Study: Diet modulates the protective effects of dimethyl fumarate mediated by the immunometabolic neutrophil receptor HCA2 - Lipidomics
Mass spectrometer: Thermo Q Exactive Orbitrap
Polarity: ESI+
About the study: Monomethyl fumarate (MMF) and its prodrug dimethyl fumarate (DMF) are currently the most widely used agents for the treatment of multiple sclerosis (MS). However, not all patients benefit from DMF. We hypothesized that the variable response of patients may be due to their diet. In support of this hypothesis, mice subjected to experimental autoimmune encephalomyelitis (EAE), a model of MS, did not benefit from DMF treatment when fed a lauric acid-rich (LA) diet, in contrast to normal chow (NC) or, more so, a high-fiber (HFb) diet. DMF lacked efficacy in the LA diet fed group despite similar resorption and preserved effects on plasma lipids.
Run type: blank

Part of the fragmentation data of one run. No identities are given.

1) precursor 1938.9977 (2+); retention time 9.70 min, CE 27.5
3252.417;65, 1578.593;62, 1529.191;61, 1528.197;110, 1380.440;77, 776.604;244, 775.598;999, 774.597;83, 767.641;54, 717.530;147, 716.523;455, 593.540;117, 592.529;454, 570.555;153

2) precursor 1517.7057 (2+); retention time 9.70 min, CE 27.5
2503.362;102, 776.605;320, 775.596;999, 753.618;369, 717.524;123, 716.524;539, 593.539;129, 592.529;486, 570.551;251, 511.393;143, 464.315;89, 259.246;59, 222.017;52

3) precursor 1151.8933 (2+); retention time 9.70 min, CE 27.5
776.601;82, 775.598;999, 774.591;97, 717.528;61, 716.524;756, 715.518;83, 593.534;66, 592.531;929, 591.524;94, 571.552;25, 570.549;295, 569.544;26, 474.298;41, 198.090;40

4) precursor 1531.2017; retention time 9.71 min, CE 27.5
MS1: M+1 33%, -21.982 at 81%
777.604;331, 776.603;380, 775.592;211, 719.526;90, 718.534;192, 717.525;360, 716.523;226, 594.537;344, 593.536;571, 592.530;354, 572.555;146, 571.549;171, 570.545;114, 146.982;999

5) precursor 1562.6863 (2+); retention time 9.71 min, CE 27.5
1529.203;44, 1528.205;60, 1504.617;30, 777.595;31, 776.602;313, 775.597;999, 774.595;68, 717.527;115, 716.524;532, 715.517;38, 593.535;103, 592.531;605, 591.521;32, 570.551;154

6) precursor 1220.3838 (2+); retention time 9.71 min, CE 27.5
1858.928;25, 1529.227;43, 777.601;30, 776.601;300, 775.597;999, 775.451;35, 774.596;38, 717.528;163, 716.524;532, 593.530;148, 592.531;550, 591.531;29, 571.557;53, 570.550;174

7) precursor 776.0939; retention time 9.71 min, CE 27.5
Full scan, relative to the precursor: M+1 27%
716.521;81, 593.528;60, 592.531;313, 571.550;27, 570.550;186, 509.723;24, 146.982;999, 95.086;23, 91.954;75, 91.948;58, 86.097;259, 81.070;20

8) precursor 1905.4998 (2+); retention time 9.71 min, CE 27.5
2771.083;37, 2188.050;37, 1529.210;37, 1528.199;104, 777.608;39, 776.599;358, 775.597;999, 774.594;75, 732.298;39, 717.526;139, 716.525;531, 593.532;136, 592.531;538, 570.549;155

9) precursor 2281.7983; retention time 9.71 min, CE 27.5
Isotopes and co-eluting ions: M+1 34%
776.603;174, 775.596;999, 774.590;66, 717.531;133, 716.528;553, 593.539;170, 592.533;668, 570.551;169, 271.720;67, 198.089;100, 183.769;38, 165.157;33

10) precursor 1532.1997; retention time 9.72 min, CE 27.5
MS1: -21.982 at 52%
976.557;185, 777.593;314, 776.598;212, 775.594;267, 718.524;332, 717.519;337, 716.520;156, 594.533;370, 593.531;521, 592.528;407, 572.544;165, 571.549;179, 570.548;204, 146.983;999

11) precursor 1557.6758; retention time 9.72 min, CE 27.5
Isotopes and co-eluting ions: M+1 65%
894.281;170, 776.600;280, 775.600;885, 716.526;521, 593.529;185, 592.531;999, 570.553;322, 511.407;143, 191.750;104, 148.054;77, 146.982;704, 138.622;81, 138.122;79

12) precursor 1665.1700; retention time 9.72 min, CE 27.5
973.639;147, 776.602;548, 775.598;999, 717.532;358, 716.523;713, 593.537;278, 592.528;881, 571.556;129, 570.551;310, 338.263;113, 171.473;75, 146.982;515, 142.647;71

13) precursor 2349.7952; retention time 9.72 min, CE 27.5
2007.519;396, 982.706;285, 776.601;292, 775.587;999, 716.528;529, 592.532;910, 570.545;283, 338.154;227, 235.153;200, 221.391;196, 211.496;164

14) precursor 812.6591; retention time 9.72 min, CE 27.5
601.015;242, 381.461;243, 327.722;195, 184.074;999, 176.115;196, 171.220;172, 141.006;200, 131.023;174, 91.955;502, 91.949;583

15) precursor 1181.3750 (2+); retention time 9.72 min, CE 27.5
1721.585;69, 1536.164;84, 1531.143;73, 1081.366;67, 787.414;77, 776.602;372, 775.598;999, 774.592;80, 717.529;181, 716.526;768, 593.538;211, 592.531;901, 571.551;75, 570.548;258

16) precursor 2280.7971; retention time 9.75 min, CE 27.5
2178.464;342, 1919.405;325, 812.531;276, 775.596;999, 716.525;798, 592.534;859, 409.097;249, 400.908;214, 291.076;194, 277.680;185, 186.608;206, 181.988;142, 173.343;151

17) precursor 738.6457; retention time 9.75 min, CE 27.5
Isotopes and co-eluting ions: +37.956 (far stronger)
665.770;23, 514.947;24, 413.128;21, 394.997;20, 184.074;999, 91.954;107, 86.096;42

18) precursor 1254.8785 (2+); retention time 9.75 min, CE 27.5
2196.345;77, 777.595;91, 776.602;663, 775.598;999, 717.528;349, 716.519;581, 593.538;226, 592.531;502, 570.550;129, 451.826;59, 256.619;45

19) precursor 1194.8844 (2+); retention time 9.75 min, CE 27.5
1276.045;174, 776.602;351, 775.599;999, 727.324;125, 717.523;247, 716.523;514, 629.505;129, 593.537;279, 592.533;616, 570.552;215

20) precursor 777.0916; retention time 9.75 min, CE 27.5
717.527;102, 593.534;353, 592.531;59, 571.552;191, 570.550;31, 188.009;22, 147.986;61, 146.982;999, 87.100;40, 86.097;269

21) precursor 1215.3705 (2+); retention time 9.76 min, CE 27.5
2044.404;131, 776.601;221, 775.596;999, 716.528;399, 667.054;113, 629.573;125, 628.233;129, 593.534;120, 592.533;478, 570.552;173, 459.852;101, 345.982;93, 335.683;103, 315.708;94

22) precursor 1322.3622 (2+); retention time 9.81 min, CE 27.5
1984.634;155, 1096.276;141, 936.129;120, 776.601;223, 775.600;999, 716.521;290, 592.529;354, 242.433;82

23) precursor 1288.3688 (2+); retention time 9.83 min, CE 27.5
776.597;610, 776.450;161, 775.597;999, 716.526;619, 624.541;166, 592.532;502, 570.554;249, 412.678;180, 266.570;134, 254.858;133, 183.470;108

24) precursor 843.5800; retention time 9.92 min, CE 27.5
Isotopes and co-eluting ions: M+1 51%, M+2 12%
775.597;256, 716.524;311, 592.531;718, 570.550;229, 474.298;33, 188.009;28, 146.982;999, 91.950;34, 86.097;305

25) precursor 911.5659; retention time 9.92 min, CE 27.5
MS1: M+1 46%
775.598;305, 716.524;439, 658.931;65, 592.531;702, 570.552;255, 413.040;60, 374.900;65, 259.326;55, 146.982;999, 91.951;314, 86.097;227, 63.956;49

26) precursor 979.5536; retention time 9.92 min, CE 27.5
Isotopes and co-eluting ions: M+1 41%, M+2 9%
775.598;999, 716.526;543, 592.531;739, 570.546;211, 453.050;99, 403.872;109, 239.186;96, 146.982;696, 91.949;278, 86.097;161

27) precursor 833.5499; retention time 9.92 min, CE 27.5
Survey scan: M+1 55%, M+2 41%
775.595;419, 716.523;465, 592.534;728, 570.548;361, 407.951;102, 401.191;97, 274.266;99, 146.982;999, 118.147;90, 91.949;292, 86.097;241

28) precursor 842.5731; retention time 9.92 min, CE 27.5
774.587;338, 715.516;274, 591.521;603, 569.541;254, 399.935;189, 225.988;222, 146.982;999, 100.139;159, 91.955;396, 91.949;580, 86.097;224, 60.907;168

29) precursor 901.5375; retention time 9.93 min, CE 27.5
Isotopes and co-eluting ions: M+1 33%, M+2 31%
775.591;351, 716.524;497, 620.785;217, 592.531;691, 449.700;260, 269.084;199, 190.172;204, 146.982;690, 130.962;196, 91.951;999, 65.932;195

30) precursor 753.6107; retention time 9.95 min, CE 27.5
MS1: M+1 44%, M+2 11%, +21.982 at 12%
184.074;999, 86.097;32

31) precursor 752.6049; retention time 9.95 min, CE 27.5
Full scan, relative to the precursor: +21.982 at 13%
184.074;999, 86.097;35

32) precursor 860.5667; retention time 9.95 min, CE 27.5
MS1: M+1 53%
775.594;253, 751.662;161, 716.522;447, 592.532;645, 570.544;166, 490.773;151, 266.854;133, 146.982;999, 91.949;539, 86.097;198, 75.110;132, 62.949;116

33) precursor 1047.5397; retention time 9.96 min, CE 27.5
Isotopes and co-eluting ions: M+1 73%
1037.391;271, 775.592;910, 758.133;233, 716.526;952, 592.534;999, 399.712;238, 291.037;251, 174.849;190, 146.982;808, 91.954;511, 91.948;536, 86.097;253

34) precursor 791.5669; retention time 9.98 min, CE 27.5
644.078;291, 622.560;310, 479.990;268, 460.421;280, 129.102;300, 91.953;999, 68.921;232, 56.924;217

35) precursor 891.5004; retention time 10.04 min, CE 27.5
755.533;999, 343.293;71, 342.842;73, 340.794;77, 261.151;72, 241.957;68, 141.929;83, 91.954;159, 91.948;151, 70.962;58

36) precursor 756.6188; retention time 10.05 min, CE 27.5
187.081;45, 186.078;296, 185.991;23, 185.078;352, 184.074;999, 167.980;27, 91.951;53, 86.097;44

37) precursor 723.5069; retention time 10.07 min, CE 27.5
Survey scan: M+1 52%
663.456;64, 607.393;349, 551.330;789, 495.267;999, 439.204;163, 60.056;41, 57.070;24, 55.029;60

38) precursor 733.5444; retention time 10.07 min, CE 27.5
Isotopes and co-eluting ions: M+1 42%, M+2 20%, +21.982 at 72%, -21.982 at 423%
690.508;106, 646.530;33, 592.531;474, 587.783;34, 570.549;362, 552.993;33, 448.279;51, 272.298;38, 164.009;999, 145.998;45, 120.967;555, 91.953;136

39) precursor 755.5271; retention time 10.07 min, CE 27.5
755.531;64, 186.078;112, 185.078;253, 184.074;999, 86.097;37

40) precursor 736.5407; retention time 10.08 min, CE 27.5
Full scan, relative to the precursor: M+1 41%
703.843;30, 607.391;130, 551.330;224, 499.189;27, 495.268;238, 439.205;30, 345.665;30, 276.138;28, 91.951;115, 74.097;999, 68.975;24, 57.070;40

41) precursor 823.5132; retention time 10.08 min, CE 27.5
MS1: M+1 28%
755.533;999, 740.579;88, 623.753;96, 411.212;80, 167.980;105, 114.920;78, 91.951;129, 59.929;66

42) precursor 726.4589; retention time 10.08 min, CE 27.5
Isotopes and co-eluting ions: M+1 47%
726.464;38, 685.438;999

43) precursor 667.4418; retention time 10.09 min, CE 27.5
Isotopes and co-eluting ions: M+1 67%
607.393;75, 555.340;23, 551.330;404, 499.279;30, 498.276;44, 495.267;999, 439.204;245, 383.143;40, 55.029;54

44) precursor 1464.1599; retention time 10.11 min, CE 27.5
820.099;166, 677.006;175, 655.578;180, 276.770;140, 184.074;999, 163.206;155, 141.830;138

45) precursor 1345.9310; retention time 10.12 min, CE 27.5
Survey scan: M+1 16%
665.462;352, 664.457;369, 663.457;173, 610.402;142, 609.399;626, 608.396;871, 607.394;379, 554.341;156, 553.337;635, 552.333;999, 551.329;528, 497.274;422, 496.271;622, 495.267;490

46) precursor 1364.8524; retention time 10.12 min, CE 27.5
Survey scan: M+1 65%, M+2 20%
836.009;52, 702.414;830, 701.412;999, 413.238;52, 386.714;49, 296.165;53, 269.852;44, 192.899;48

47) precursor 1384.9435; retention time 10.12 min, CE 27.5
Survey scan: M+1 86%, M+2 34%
1117.220;995, 607.390;902, 515.083;844, 471.712;922, 305.356;999, 187.217;864

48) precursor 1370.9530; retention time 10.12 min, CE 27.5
1293.391;113, 939.317;102, 757.184;116, 664.454;396, 663.456;454, 608.396;588, 607.392;999, 584.483;106, 552.331;560, 551.329;815, 496.270;472, 495.267;661, 300.676;106, 177.999;120

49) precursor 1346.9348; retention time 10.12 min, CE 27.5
685.438;999, 665.457;84, 664.450;55, 610.399;99, 609.400;190, 608.396;153, 554.338;80, 553.335;184, 552.335;139, 551.327;91, 498.279;56, 497.269;103, 496.274;164, 495.268;77

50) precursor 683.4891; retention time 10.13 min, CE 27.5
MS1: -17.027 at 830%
307.509;511, 164.349;453, 95.998;445, 91.951;999, 71.482;449, 60.109;469, 50.717;388

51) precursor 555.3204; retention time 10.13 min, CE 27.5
541.040;170, 528.291;190, 495.271;883, 469.187;195, 439.205;999, 394.238;179, 383.143;665, 135.916;159, 91.955;169, 91.950;448, 69.891;150

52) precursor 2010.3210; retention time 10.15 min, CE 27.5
686.446;285, 685.439;999, 321.070;82, 242.290;80, 202.368;71, 190.869;65, 141.648;57

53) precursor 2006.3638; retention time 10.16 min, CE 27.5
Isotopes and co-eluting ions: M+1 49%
1294.417;535, 1257.116;661, 663.459;999, 607.394;990, 551.327;527, 495.269;544, 481.767;554, 455.154;457, 157.518;296, 151.265;290

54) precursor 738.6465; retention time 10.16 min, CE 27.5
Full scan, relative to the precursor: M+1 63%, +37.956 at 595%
540.350;40, 506.128;45, 397.070;44, 347.120;42, 303.039;42, 288.096;46, 237.143;44, 184.074;999, 91.955;72, 91.949;90, 74.097;136

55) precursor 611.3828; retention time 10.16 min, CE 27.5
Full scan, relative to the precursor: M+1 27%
571.592;76, 551.331;118, 495.268;999, 480.552;84, 439.206;466, 383.143;169, 245.936;65, 149.046;66, 120.975;59, 107.998;59, 91.949;138, 79.107;62, 75.940;59, 66.984;57

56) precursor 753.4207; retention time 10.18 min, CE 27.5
184.074;999, 86.097;29

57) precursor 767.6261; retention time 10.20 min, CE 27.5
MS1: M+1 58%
764.596;70, 581.283;59, 215.247;48, 196.198;67, 184.074;999, 91.952;219, 88.124;47

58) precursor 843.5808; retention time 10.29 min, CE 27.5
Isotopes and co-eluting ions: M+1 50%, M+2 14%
775.599;264, 716.525;365, 592.532;742, 570.550;249, 494.971;53, 474.298;45, 461.886;41, 442.012;45, 332.346;44, 185.090;40, 146.982;999, 91.951;222, 86.097;336, 70.980;40

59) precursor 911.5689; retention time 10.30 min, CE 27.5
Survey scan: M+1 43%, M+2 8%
775.595;502, 716.520;351, 670.603;236, 592.527;688, 469.747;253, 188.190;267, 146.982;999, 91.949;803, 86.097;286

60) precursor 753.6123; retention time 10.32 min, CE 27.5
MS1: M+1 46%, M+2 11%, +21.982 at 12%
184.074;999, 86.097;34
